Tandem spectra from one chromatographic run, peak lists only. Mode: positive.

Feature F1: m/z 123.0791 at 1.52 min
strong (>30%): 72.938 90.948 108.958
medium (5-30%): 55.935 96.056 99.948 113.964 117.959
weak (<5%): 71.930 108.068

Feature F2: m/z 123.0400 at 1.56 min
strong (>30%): 72.938 90.948 100.025 118.035
medium (5-30%): 82.014 108.958 113.964
weak (<5%): 55.935 77.009 117.959

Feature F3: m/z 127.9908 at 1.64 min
strong (>30%): 86.993 100.025 105.004 118.035 123.014
medium (5-30%): 68.983 82.014 86.956 86.964 110.009

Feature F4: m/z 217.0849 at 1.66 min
strong (>30%): 84.960 102.971
medium (5-30%): 70.066 84.081 120.981 200.023 200.059 206.965 207.065 217.086

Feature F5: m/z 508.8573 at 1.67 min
strong (>30%): 191.077 237.069 373.043
medium (5-30%): 90.977 106.951 122.924 170.080 304.894 305.057 494.994

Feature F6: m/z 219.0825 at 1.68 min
strong (>30%): 84.081 159.050 177.061 219.083
medium (5-30%): 84.960 85.084 130.086 170.139 202.056 213.971

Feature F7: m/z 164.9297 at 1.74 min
strong (>30%): 164.930
medium (5-30%): 62.983
weak (<5%): 58.066 84.045 102.092 103.095 104.993 120.102 121.007 121.105

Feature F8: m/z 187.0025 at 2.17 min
strong (>30%): 116.071
medium (5-30%): 70.066

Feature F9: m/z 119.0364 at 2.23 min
strong (>30%): 73.085
medium (5-30%): 56.058 72.081
weak (<5%): 60.091 91.055 97.081

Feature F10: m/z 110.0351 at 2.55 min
strong (>30%): 87.005 96.010 100.025 105.003 110.035
medium (5-30%): 68.936 68.943 85.007 86.993 94.013

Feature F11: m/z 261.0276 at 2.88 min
strong (>30%): 86.097
medium (5-30%): 148.060 174.991 193.001
weak (<5%): 69.071 84.045 130.050

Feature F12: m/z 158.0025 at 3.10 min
strong (>30%): 97.008 125.002
medium (5-30%): 78.998 106.992
weak (<5%): 71.906

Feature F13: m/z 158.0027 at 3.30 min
strong (>30%): 97.008 125.002
medium (5-30%): 106.992
weak (<5%): 50.213 75.631 80.349 87.248 94.257

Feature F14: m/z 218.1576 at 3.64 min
strong (>30%): 72.082 73.085
medium (5-30%): 218.158
weak (<5%): 55.055 59.911 116.908 129.116 170.143

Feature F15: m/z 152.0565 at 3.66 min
strong (>30%): 152.056
medium (5-30%): 107.960

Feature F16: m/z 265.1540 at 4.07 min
strong (>30%): 182.081
medium (5-30%): 83.972 110.060 136.075 149.032 150.903 170.136 196.097 236.761
weak (<5%): 69.994

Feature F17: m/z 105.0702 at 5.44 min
strong (>30%): 105.070
medium (5-30%): 79.055 95.049 103.054
weak (<5%): 62.066

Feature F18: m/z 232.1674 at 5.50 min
strong (>30%): 72.081 73.085 86.097 87.100
medium (5-30%): 55.055 132.101 133.105 186.168
weak (<5%): 56.058 118.087

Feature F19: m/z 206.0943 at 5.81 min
strong (>30%): 147.063 189.074
medium (5-30%): 119.069 145.084 146.060 160.095
weak (<5%): 118.066 133.084 171.063 188.070

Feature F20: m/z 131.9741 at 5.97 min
strong (>30%): 86.097 90.904
medium (5-30%): 62.930 72.938 90.948 108.914 108.959 113.964 122.020 126.925

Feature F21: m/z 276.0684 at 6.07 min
strong (>30%): 276.068
medium (5-30%): 95.946 159.092 163.975 170.082 259.107
weak (<5%): 51.059 84.081

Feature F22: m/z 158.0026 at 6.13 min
strong (>30%): 97.008 125.002
medium (5-30%): 106.992
weak (<5%): 58.066 73.056

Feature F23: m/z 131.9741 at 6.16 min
strong (>30%): 86.097 90.904
medium (5-30%): 90.948 121.966 122.019 126.924 131.974
weak (<5%): 69.071 72.082 72.938

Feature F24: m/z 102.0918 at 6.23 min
strong (>30%): 58.074 60.045 61.049
medium (5-30%): 58.066

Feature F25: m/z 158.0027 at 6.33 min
strong (>30%): 97.008 125.002
medium (5-30%): 106.992
weak (<5%): 52.935 112.146

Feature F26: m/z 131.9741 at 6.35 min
strong (>30%): 86.097 90.904
medium (5-30%): 62.930 99.004 122.019
weak (<5%): 69.071 108.914 121.966 126.925 126.962

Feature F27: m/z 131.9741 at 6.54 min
strong (>30%): 86.097 90.904
medium (5-30%): 62.930 72.938 121.966 122.019 131.974
weak (<5%): 69.071 108.915 126.924

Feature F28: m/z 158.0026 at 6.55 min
strong (>30%): 125.002
medium (5-30%): 97.008 106.992
weak (<5%): 86.035 142.946

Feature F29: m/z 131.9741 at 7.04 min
strong (>30%): 86.097 90.904
medium (5-30%): 62.930 72.938 97.010 108.914 121.966 122.019 126.924 131.975

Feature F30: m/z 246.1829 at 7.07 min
strong (>30%): 86.097 87.100
medium (5-30%): 69.071
weak (<5%): 70.074 132.102 133.105 200.184

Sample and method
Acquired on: Q Exactive
Sample: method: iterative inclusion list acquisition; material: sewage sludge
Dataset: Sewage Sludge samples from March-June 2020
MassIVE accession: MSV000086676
